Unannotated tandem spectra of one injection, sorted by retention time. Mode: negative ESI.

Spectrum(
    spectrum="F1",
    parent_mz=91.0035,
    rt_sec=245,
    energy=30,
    ions={
    44.9981: 100.0
}
)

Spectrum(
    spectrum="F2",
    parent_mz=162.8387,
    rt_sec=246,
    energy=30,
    ions={
    59.0139: 0.8,
    73.0293: 0.5,
    74.0330: 0.6,
    86.0323: 0.7,
    91.0553: 1.9,
    118.1556: 0.6,
    119.0501: 0.6,
    125.9595: 0.6,
    145.0596: 0.6,
    162.8388: 100.0
}
)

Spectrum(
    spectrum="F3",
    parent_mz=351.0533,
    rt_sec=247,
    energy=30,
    ions={
    79.9572: 6.8,
    80.9651: 3.3,
    199.0067: 2.7,
    269.0451: 45.7,
    270.0480: 3.6,
    271.0558: 30.6,
    271.0972: 34.1,
    271.1339: 8.0,
    336.0302: 18.4,
    351.0497: 100.0
}
)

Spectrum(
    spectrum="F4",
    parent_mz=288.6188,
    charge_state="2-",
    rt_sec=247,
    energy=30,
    ions={
    79.9572: 1.5,
    80.9651: 1.6,
    96.9600: 4.8,
    159.0841: 0.9,
    227.3113: 0.6,
    288.6187: 100.0,
    479.2653: 1.7,
    480.2748: 3.0,
    481.2743: 0.9,
    496.2404: 0.7
}
)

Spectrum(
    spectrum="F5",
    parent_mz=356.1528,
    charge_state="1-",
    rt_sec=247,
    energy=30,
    ions={
    79.9572: 1.3,
    80.9651: 1.3,
    356.1525: 100.0
}
)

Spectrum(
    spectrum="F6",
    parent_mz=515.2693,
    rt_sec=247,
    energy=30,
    ions={
    514.2809: 31.4,
    515.0784: 0.5,
    515.2829: 100.0,
    515.4882: 0.6
}
)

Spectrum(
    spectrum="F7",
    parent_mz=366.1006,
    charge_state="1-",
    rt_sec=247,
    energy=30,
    ions={
    79.9575: 1.2,
    80.9649: 1.1,
    120.0123: 0.8,
    124.0070: 4.9,
    285.1245: 1.0,
    286.0423: 2.6,
    286.1268: 7.3,
    287.1313: 1.2,
    338.1060: 1.3,
    366.1005: 100.0
}
)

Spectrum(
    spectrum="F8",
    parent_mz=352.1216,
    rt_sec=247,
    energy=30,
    ions={
    79.9572: 3.3,
    80.9653: 1.8,
    270.0484: 13.8,
    271.0551: 2.2,
    271.0964: 1.3,
    272.0604: 7.4,
    272.1006: 9.3,
    272.1367: 2.4,
    337.0330: 4.5,
    352.1210: 100.0
}
)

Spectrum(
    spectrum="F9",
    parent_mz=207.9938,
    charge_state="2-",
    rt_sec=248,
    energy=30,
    ions={
    79.9573: 100.0,
    96.9600: 10.1,
    127.8703: 10.8,
    163.8464: 10.9,
    168.0154: 91.2,
    168.5164: 12.5,
    199.0062: 11.2,
    200.9852: 12.1,
    207.9937: 52.3,
    336.0301: 43.8
}
)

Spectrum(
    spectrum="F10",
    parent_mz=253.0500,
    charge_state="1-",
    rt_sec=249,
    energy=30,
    ions={
    253.0500: 100.0
}
)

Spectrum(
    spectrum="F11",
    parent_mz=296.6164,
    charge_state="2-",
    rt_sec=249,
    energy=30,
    ions={
    96.9599: 3.2,
    296.6159: 100.0,
    495.2622: 0.9,
    496.2730: 2.7,
    497.2721: 0.7
}
)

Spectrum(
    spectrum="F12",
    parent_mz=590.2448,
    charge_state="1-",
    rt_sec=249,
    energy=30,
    ions={
    80.9651: 1.7,
    112.9371: 3.2,
    165.0195: 2.2,
    432.3108: 4.9,
    464.2830: 11.2,
    476.3017: 1.4,
    490.2610: 0.9,
    510.2634: 8.0,
    526.2832: 5.2,
    590.2392: 100.0
}
)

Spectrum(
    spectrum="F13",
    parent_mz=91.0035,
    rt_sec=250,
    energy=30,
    ions={
    44.9981: 100.0
}
)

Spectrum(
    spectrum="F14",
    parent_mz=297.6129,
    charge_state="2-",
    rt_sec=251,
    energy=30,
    ions={
    96.9600: 7.9,
    297.6161: 100.0,
    496.2729: 2.1,
    497.2756: 7.3,
    498.2731: 1.8
}
)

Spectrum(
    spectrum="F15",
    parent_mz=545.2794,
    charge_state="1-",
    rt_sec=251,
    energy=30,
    ions={
    80.9651: 0.5,
    96.9599: 1.4,
    464.2975: 1.6,
    465.3043: 4.4,
    545.2750: 100.0
}
)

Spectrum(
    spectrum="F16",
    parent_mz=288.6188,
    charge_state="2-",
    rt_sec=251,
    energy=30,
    ions={
    74.0249: 2.0,
    79.9570: 1.1,
    80.9651: 1.1,
    96.9599: 4.5,
    288.6187: 100.0,
    478.2633: 0.6,
    479.2641: 1.9,
    480.2787: 2.9,
    481.2752: 0.7
}
)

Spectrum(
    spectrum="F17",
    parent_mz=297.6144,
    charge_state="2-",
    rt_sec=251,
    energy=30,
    ions={
    96.9600: 7.4,
    297.6161: 100.0,
    496.2748: 2.5,
    497.2755: 5.9,
    498.2743: 1.9
}
)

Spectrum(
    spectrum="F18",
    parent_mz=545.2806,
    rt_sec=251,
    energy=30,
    ions={
    80.9651: 0.5,
    96.9601: 1.2,
    297.1178: 0.9,
    464.2994: 1.3,
    465.3049: 4.1,
    545.2745: 100.0
}
)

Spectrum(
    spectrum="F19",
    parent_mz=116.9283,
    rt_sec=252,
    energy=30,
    ions={
    73.0294: 9.3,
    99.0084: 0.8,
    99.9254: 1.6,
    116.9283: 100.0
}
)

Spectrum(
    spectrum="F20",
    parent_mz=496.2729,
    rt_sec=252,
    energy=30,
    ions={
    55.1424: 4.1,
    152.9955: 0.6,
    496.2719: 100.0
}
)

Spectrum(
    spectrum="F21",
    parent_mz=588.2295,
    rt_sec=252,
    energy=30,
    ions={
    80.9652: 1.5,
    112.9369: 3.4,
    430.2951: 7.6,
    462.2667: 16.3,
    463.2706: 1.3,
    474.2848: 1.2,
    506.2551: 1.5,
    508.2719: 13.2,
    524.2660: 2.9,
    588.2281: 100.0
}
)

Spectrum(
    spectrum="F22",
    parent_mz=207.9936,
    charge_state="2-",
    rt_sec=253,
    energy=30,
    ions={
    79.9573: 100.0,
    96.9601: 15.2,
    168.0154: 89.6,
    168.5173: 16.0,
    199.0065: 14.0,
    200.9861: 13.3,
    207.9936: 51.8,
    256.0738: 9.0,
    319.1948: 9.2,
    336.0303: 48.1
}
)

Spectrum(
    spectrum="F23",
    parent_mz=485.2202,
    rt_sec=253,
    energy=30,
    ions={
    53.9143: 4.3,
    61.9883: 4.3,
    80.9647: 1.6,
    96.9600: 3.8,
    213.0868: 1.8,
    297.1183: 0.7,
    403.2466: 1.2,
    439.1933: 0.9,
    439.2682: 13.4,
    485.2176: 100.0
}
)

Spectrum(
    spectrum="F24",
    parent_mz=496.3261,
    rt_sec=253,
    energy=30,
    ions={
    152.9953: 100.0
}
)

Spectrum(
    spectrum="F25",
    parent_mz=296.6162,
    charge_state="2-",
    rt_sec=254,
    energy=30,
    ions={
    96.9599: 38.3,
    296.6163: 99.4,
    298.1169: 100.0,
    496.2739: 13.6,
    497.2755: 28.2,
    498.2730: 8.3
}
)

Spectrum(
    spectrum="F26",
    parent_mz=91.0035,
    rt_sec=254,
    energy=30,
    ions={
    44.9981: 100.0
}
)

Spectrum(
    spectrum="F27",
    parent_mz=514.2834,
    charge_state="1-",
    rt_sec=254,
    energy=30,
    ions={
    513.2714: 0.7,
    514.0801: 0.7,
    514.2819: 100.0,
    514.4429: 0.6,
    514.4830: 0.7
}
)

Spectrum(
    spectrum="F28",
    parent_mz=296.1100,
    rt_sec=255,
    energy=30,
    ions={
    79.9570: 2.0,
    96.9599: 100.0,
    144.0977: 2.1,
    146.0782: 2.2,
    296.1107: 38.4
}
)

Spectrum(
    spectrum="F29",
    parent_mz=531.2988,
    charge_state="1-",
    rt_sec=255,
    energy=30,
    ions={
    59.0303: 0.8,
    59.0343: 4.0,
    297.1188: 0.9,
    298.1176: 1.7,
    464.3044: 0.7,
    531.2986: 100.0
}
)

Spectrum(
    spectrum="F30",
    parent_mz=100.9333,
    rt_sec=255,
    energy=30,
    ions={
    55.0187: 0.8,
    57.0345: 2.0,
    59.0137: 3.5,
    73.0293: 8.3,
    100.9334: 100.0
}
)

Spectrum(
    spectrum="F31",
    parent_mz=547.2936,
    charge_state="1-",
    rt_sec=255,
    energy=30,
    ions={
    60.8115: 4.1,
    547.2920: 100.0
}
)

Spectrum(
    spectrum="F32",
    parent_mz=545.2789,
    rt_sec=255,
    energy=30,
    ions={
    96.9600: 0.9,
    297.1191: 0.7,
    465.3055: 1.4,
    545.2766: 100.0
}
)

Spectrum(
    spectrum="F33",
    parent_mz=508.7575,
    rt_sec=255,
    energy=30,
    ions={
    74.0246: 6.3,
    118.0512: 2.8,
    281.2472: 3.2,
    297.1176: 55.0,
    420.3124: 6.5,
    446.2881: 9.2,
    462.2855: 3.9,
    463.3013: 3.1,
    464.3004: 100.0,
    465.3041: 24.7
}
)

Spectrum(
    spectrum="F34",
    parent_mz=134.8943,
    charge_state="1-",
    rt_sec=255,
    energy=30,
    ions={
    134.8663: 7.8,
    134.8943: 100.0,
    134.9218: 0.7,
    135.0311: 1.4,
    135.0450: 0.6
}
)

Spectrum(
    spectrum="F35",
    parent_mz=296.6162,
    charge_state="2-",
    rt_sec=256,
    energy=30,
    ions={
    96.9599: 31.5,
    296.6162: 69.3,
    298.1170: 100.0,
    496.2687: 8.5,
    497.2754: 25.8,
    498.2693: 7.4
}
)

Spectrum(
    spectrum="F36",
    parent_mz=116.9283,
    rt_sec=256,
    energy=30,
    ions={
    73.0294: 5.0,
    99.0086: 0.5,
    99.9254: 1.4,
    116.9282: 100.0
}
)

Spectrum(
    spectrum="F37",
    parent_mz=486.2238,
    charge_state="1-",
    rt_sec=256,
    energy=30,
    ions={
    53.9142: 1.0,
    54.0256: 4.6,
    61.9882: 0.9,
    96.9599: 2.0,
    486.2213: 100.0
}
)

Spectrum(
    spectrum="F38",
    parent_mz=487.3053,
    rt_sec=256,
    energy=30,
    ions={
    96.9600: 1.0,
    487.3048: 100.0
}
)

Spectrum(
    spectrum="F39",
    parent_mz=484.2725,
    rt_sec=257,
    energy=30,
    ions={
    53.9108: 0.7,
    53.9144: 4.5,
    61.9883: 0.6,
    96.9599: 8.1,
    484.2730: 100.0
}
)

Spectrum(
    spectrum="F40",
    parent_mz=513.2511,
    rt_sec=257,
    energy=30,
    ions={
    57.0289: 1.6,
    57.0315: 1.1,
    80.9652: 0.5,
    513.2583: 100.0
}
)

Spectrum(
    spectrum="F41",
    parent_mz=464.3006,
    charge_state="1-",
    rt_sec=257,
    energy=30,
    ions={
    74.0246: 6.0,
    464.2999: 100.0
}
)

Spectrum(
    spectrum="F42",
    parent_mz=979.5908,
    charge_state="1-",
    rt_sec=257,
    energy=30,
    ions={
    514.2825: 100.0,
    515.2861: 5.1
}
)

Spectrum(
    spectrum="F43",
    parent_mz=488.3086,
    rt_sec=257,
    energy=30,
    ions={
    96.9601: 1.1,
    488.3091: 100.0
}
)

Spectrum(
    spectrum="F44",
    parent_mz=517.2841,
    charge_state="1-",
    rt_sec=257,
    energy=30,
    ions={
    473.2889: 1.4,
    499.3049: 0.8,
    517.2853: 100.0
}
)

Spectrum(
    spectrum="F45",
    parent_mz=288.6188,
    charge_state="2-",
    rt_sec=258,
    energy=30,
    ions={
    79.9574: 1.0,
    80.9650: 0.9,
    96.9599: 3.7,
    288.6186: 100.0,
    479.2685: 1.7,
    480.2795: 1.9,
    481.2759: 0.6
}
)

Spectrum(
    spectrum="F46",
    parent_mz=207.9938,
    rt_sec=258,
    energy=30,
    ions={
    79.9572: 100.0,
    96.9600: 25.0,
    121.0295: 14.2,
    125.8737: 4.8,
    127.8695: 11.9,
    163.8468: 7.2,
    168.0154: 86.8,
    199.0073: 11.7,
    200.9861: 17.8,
    207.9942: 20.3
}
)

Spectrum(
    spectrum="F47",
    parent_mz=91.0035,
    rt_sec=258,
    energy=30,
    ions={
    44.9981: 100.0
}
)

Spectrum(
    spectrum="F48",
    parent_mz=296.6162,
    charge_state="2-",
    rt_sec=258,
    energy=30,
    ions={
    96.9599: 33.9,
    296.6163: 76.2,
    298.1171: 100.0,
    496.2695: 9.8,
    497.2751: 28.3,
    498.2742: 7.2
}
)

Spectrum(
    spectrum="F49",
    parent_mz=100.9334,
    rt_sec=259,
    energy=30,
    ions={
    55.0189: 0.6,
    57.0345: 1.1,
    59.0138: 1.4,
    73.0294: 5.0,
    100.9333: 100.0
}
)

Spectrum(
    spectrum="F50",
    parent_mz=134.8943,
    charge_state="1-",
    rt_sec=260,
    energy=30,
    ions={
    134.8669: 4.7,
    134.8943: 100.0,
    134.9216: 0.8,
    135.0303: 0.6
}
)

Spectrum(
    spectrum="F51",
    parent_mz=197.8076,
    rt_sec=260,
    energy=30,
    ions={
    160.8418: 22.4,
    162.8387: 62.6,
    197.8075: 100.0
}
)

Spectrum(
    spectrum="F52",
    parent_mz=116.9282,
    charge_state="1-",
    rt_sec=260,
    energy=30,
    ions={
    73.0294: 2.9,
    99.9256: 1.6,
    116.9283: 100.0
}
)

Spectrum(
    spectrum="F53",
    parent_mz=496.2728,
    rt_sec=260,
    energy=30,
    ions={
    495.3350: 0.5,
    496.0833: 0.6,
    496.2719: 100.0,
    496.4637: 0.7
}
)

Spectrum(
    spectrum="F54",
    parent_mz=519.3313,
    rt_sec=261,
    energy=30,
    ions={
    57.7046: 4.1,
    315.2536: 0.6,
    471.3106: 1.0,
    519.3317: 100.0
}
)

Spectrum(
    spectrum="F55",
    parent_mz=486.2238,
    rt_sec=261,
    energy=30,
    ions={
    53.9143: 0.9,
    54.0258: 4.3,
    61.9882: 2.3,
    79.9572: 0.5,
    80.9651: 0.6,
    96.9599: 7.4,
    413.3049: 0.8,
    439.2661: 0.8,
    440.2722: 1.0,
    486.2215: 100.0
}
)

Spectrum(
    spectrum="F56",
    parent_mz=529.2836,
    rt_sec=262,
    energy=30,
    ions={
    96.9599: 2.3,
    127.8704: 0.6,
    297.1184: 2.9,
    529.2826: 100.0
}
)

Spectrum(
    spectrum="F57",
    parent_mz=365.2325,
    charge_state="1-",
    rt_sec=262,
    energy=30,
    ions={
    319.2271: 0.5,
    365.2322: 100.0
}
)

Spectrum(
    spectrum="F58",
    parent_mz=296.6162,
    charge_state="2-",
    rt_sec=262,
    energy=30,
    ions={
    96.9600: 2.9,
    296.6161: 100.0,
    496.2723: 3.0,
    497.2782: 0.8
}
)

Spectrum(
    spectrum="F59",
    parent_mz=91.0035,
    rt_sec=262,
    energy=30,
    ions={
    44.9981: 100.0
}
)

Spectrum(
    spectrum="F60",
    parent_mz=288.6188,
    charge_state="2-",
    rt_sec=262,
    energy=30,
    ions={
    79.9572: 0.6,
    80.9653: 0.8,
    96.9599: 3.2,
    288.6187: 100.0,
    479.2679: 0.6,
    480.2779: 2.3,
    481.2848: 0.6
}
)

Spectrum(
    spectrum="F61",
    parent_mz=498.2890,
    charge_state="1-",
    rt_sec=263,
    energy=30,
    ions={
    497.2724: 1.1,
    498.0942: 0.5,
    498.2863: 100.0,
    498.4816: 0.6
}
)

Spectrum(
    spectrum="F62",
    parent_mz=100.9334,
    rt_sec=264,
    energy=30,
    ions={
    57.0344: 0.5,
    59.0138: 1.0,
    73.0294: 3.3,
    100.9334: 100.0
}
)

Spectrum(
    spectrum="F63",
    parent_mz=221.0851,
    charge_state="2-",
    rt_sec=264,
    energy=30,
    ions={
    56.1013: 1.8,
    79.0101: 1.8,
    79.9572: 3.9,
    96.9599: 76.0,
    166.1739: 1.5,
    221.0848: 100.0,
    345.2093: 52.0,
    346.2127: 7.7
}
)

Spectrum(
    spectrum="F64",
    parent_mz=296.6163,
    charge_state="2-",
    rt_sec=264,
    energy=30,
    ions={
    96.9599: 29.4,
    296.6163: 67.3,
    298.1171: 100.0,
    496.2726: 8.1,
    497.2766: 26.1,
    498.2725: 7.3
}
)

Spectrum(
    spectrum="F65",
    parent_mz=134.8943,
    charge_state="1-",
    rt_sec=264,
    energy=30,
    ions={
    134.8673: 3.6,
    134.8943: 100.0,
    134.9214: 0.8
}
)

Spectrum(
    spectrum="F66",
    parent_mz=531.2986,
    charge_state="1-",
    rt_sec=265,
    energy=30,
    ions={
    59.0342: 4.2,
    531.2974: 100.0
}
)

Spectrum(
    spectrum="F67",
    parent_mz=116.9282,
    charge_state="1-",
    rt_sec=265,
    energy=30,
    ions={
    73.0293: 2.3,
    99.9256: 1.5,
    116.9282: 100.0
}
)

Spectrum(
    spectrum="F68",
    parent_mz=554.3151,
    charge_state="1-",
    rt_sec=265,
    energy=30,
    ions={
    80.9651: 0.6,
    101.0243: 0.7,
    124.0072: 1.3,
    391.2848: 3.2,
    392.2883: 3.9,
    447.2140: 0.7,
    463.1967: 0.7,
    554.3192: 100.0
}
)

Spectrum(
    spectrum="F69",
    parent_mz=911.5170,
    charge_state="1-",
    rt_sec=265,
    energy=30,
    ions={
    487.2349: 100.0,
    488.2384: 7.5
}
)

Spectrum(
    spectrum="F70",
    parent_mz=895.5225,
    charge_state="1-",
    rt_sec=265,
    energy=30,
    ions={
    487.2346: 100.0,
    488.2382: 5.2
}
)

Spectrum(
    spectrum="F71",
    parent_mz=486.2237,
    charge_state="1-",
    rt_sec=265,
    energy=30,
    ions={
    53.9145: 1.5,
    54.0259: 4.0,
    61.9884: 1.5,
    96.9599: 11.9,
    486.2234: 100.0
}
)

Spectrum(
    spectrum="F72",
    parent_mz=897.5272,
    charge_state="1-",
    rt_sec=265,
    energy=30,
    ions={
    487.2358: 79.4,
    488.2385: 100.0,
    489.2354: 65.4,
    490.2380: 2.2
}
)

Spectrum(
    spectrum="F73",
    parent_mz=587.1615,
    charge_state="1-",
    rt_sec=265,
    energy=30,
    ions={
    116.9283: 12.3,
    180.8900: 100.0,
    471.1838: 7.6,
    485.2206: 8.8,
    489.1936: 16.0,
    507.2046: 26.2,
    541.1545: 8.7,
    551.1404: 6.7,
    569.1507: 4.1,
    587.1616: 46.1
}
)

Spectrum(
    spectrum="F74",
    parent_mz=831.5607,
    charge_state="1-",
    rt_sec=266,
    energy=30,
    ions={
    407.2784: 100.0,
    408.2823: 4.9,
    423.2737: 8.0
}
)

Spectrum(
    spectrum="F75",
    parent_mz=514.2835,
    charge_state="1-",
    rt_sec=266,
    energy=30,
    ions={
    514.0799: 0.6,
    514.2824: 100.0,
    514.4431: 0.6,
    514.4832: 0.7
}
)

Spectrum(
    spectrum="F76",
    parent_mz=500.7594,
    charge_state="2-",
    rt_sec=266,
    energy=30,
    ions={
    288.6185: 2.4,
    296.6161: 100.0,
    297.1179: 25.6,
    297.6162: 2.3
}
)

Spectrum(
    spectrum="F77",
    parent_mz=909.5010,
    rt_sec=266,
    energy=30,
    ions={
    485.2203: 20.6,
    487.2355: 100.0,
    488.2392: 6.2,
    501.2977: 2.1
}
)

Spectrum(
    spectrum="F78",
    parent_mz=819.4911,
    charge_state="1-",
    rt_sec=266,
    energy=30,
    ions={
    487.2351: 100.0,
    488.2389: 4.5
}
)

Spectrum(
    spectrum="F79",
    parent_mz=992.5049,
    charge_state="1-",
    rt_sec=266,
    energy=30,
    ions={
    487.2354: 100.0,
    488.2391: 9.3
}
)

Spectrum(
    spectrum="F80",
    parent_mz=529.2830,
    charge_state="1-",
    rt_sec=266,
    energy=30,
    ions={
    96.9600: 0.6,
    529.2819: 100.0
}
)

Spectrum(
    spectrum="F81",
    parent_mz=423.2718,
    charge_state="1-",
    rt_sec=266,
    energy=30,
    ions={
    157.0980: 0.5,
    209.1291: 1.9,
    221.1299: 0.6,
    359.2690: 2.8,
    405.2638: 5.2,
    423.2734: 100.0
}
)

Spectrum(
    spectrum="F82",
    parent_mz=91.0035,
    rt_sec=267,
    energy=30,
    ions={
    44.9981: 100.0
}
)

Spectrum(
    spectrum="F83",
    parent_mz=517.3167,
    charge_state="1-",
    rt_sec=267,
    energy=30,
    ions={
    57.4768: 1.0,
    57.4807: 4.1,
    407.2951: 0.8,
    517.3160: 100.0
}
)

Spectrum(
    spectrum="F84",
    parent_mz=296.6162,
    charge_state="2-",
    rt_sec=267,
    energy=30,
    ions={
    96.9599: 29.8,
    296.6162: 61.4,
    298.1171: 100.0,
    496.2723: 10.5,
    497.2767: 26.9,
    498.2762: 8.9
}
)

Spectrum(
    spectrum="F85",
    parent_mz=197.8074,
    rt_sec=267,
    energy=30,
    ions={
    160.8417: 24.6,
    162.8388: 67.2,
    197.8076: 100.0
}
)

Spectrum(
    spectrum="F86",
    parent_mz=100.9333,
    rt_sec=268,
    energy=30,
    ions={
    57.0345: 0.6,
    59.0138: 0.7,
    73.0294: 2.2,
    100.9334: 100.0
}
)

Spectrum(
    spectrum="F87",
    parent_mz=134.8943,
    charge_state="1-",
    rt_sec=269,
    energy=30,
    ions={
    134.8674: 2.9,
    134.8943: 100.0,
    134.9218: 0.8
}
)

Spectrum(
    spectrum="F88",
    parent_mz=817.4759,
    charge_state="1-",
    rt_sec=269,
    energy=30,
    ions={
    487.2353: 100.0,
    488.2390: 6.2
}
)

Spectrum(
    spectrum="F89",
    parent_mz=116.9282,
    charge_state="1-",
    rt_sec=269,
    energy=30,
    ions={
    73.0294: 1.5,
    99.9256: 1.4,
    116.9283: 100.0
}
)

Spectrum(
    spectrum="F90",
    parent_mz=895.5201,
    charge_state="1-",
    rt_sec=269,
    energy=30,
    ions={
    487.2353: 100.0,
    488.2387: 34.4,
    489.2371: 23.2
}
)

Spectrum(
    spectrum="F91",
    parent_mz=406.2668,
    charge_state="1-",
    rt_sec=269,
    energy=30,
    ions={
    307.1910: 1.1,
    406.2662: 100.0
}
)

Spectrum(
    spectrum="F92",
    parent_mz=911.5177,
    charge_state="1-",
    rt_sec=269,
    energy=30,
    ions={
    487.2352: 100.0,
    488.2390: 7.6
}
)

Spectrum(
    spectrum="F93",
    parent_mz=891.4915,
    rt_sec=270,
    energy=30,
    ions={
    485.2180: 5.5,
    485.2914: 6.8,
    487.2352: 100.0,
    488.2390: 5.2
}
)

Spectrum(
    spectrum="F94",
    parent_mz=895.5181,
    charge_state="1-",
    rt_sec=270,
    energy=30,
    ions={
    487.2354: 100.0,
    488.2388: 42.3,
    489.2372: 30.5
}
)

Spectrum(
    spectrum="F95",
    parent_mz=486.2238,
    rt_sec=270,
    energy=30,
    ions={
    53.9142: 1.0,
    53.9221: 2.6,
    54.0259: 4.4,
    54.0302: 0.9,
    54.0336: 2.3,
    60.0386: 1.0,
    61.9883: 2.8,
    96.9599: 19.3,
    423.2895: 0.5,
    486.2224: 100.0
}
)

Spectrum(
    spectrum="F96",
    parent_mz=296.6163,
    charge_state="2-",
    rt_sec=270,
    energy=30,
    ions={
    96.9600: 3.1,
    253.1234: 0.6,
    296.6162: 100.0,
    496.2724: 3.2,
    497.2787: 1.1
}
)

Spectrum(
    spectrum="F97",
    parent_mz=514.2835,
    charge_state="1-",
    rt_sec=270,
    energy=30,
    ions={
    96.9599: 1.3,
    514.2836: 100.0
}
)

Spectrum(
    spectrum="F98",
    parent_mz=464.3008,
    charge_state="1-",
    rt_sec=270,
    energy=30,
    ions={
    74.0246: 3.5,
    464.2994: 100.0
}
)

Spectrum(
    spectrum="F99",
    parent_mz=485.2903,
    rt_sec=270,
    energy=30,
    ions={
    53.9108: 1.5,
    53.9145: 8.4,
    53.9221: 4.8,
    96.9600: 7.0,
    441.3005: 1.5,
    485.2914: 100.0
}
)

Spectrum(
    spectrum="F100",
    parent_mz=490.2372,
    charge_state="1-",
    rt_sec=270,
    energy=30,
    ions={
    96.9600: 0.8,
    98.9561: 0.8,
    125.8732: 0.5,
    142.8754: 0.6,
    490.2388: 100.0
}
)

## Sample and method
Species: Mus musculus
Acquired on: Thermo Orbitrap Exploris 120
Time: 8 weeks
Strain: C57BL/6J
Extract: 80% methanol-water
Material: ileal contents
Treatment: sodium fluoride (gavage)
Dose: 12 mg/kg
Dataset: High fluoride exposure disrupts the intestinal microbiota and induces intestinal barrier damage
